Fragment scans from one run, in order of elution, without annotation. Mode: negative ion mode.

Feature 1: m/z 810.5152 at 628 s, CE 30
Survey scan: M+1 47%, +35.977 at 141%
810.525[999]

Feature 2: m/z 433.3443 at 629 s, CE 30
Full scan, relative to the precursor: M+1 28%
265.160[816];433.346[999]

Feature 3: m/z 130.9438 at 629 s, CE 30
100.934[999]

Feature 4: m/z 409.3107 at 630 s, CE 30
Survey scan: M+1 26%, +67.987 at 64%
409.311[999]

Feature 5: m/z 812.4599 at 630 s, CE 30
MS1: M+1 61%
664.128[222];776.443[999];812.467[361]

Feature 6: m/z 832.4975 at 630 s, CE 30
116.928[999]

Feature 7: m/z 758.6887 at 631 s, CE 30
113.025[31];119.034[68];143.035[26];179.056[84];271.228[42];532.474[369];550.485[157];712.539[999]

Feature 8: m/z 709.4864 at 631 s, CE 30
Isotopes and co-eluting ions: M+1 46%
279.233[999]

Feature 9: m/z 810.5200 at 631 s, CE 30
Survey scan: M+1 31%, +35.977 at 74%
391.666[999]

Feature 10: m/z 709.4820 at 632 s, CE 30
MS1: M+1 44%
279.234[999]

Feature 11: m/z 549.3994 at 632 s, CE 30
165.604[999]

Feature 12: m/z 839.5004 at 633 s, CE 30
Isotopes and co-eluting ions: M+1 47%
839.502[999]

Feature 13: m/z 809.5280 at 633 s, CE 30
379.284[703];809.530[999]

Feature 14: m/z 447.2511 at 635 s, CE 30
279.234[999]

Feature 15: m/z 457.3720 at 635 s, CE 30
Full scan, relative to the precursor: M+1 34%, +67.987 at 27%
367.303[148];385.315[999];457.373[414]

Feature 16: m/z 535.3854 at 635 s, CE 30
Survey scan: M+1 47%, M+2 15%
489.384[999]

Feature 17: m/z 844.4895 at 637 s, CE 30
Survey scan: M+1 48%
100.933[874];130.943[999]

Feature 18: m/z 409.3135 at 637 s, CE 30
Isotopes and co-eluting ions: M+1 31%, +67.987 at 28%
409.312[999]

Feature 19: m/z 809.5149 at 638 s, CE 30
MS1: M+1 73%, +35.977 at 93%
237.396[146];809.524[999]

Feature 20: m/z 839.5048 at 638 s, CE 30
330.153[48];571.736[53];839.502[999]

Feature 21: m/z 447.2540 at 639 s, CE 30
279.235[999]

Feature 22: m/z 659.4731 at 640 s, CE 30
253.223[183];255.234[999];423.253[719]

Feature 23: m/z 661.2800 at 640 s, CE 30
152.995[138];171.005[112];255.233[999];433.237[59]

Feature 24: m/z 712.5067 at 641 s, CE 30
277.215[620];278.220[569];281.249[384];532.474[999]

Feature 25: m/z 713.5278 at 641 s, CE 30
279.232[999];280.233[160];283.263[273]

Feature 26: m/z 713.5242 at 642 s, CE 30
279.235[999];279.996[204];283.264[485]

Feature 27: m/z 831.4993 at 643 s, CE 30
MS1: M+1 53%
831.500[999]

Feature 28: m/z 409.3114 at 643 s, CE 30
309.748[63];409.312[999]

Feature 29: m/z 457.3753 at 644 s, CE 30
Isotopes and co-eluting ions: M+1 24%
385.314[999];457.375[361]

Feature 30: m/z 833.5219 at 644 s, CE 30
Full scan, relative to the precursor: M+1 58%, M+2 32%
833.518[999]

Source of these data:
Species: Ipomoea batatas
Instrument: Shimadzu LCMS-9030
This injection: material: leaves; method: reversed-phase C18, negative mode, Shimadzu LCMS-9030 qTOF; extract: 80% methanol; strain: Blesbok; chromatography: Reversed phase; Shim pack Velox C18 (100 x 2.1 mm, 2.7 um); sample source: leaves Biological Replication
Study: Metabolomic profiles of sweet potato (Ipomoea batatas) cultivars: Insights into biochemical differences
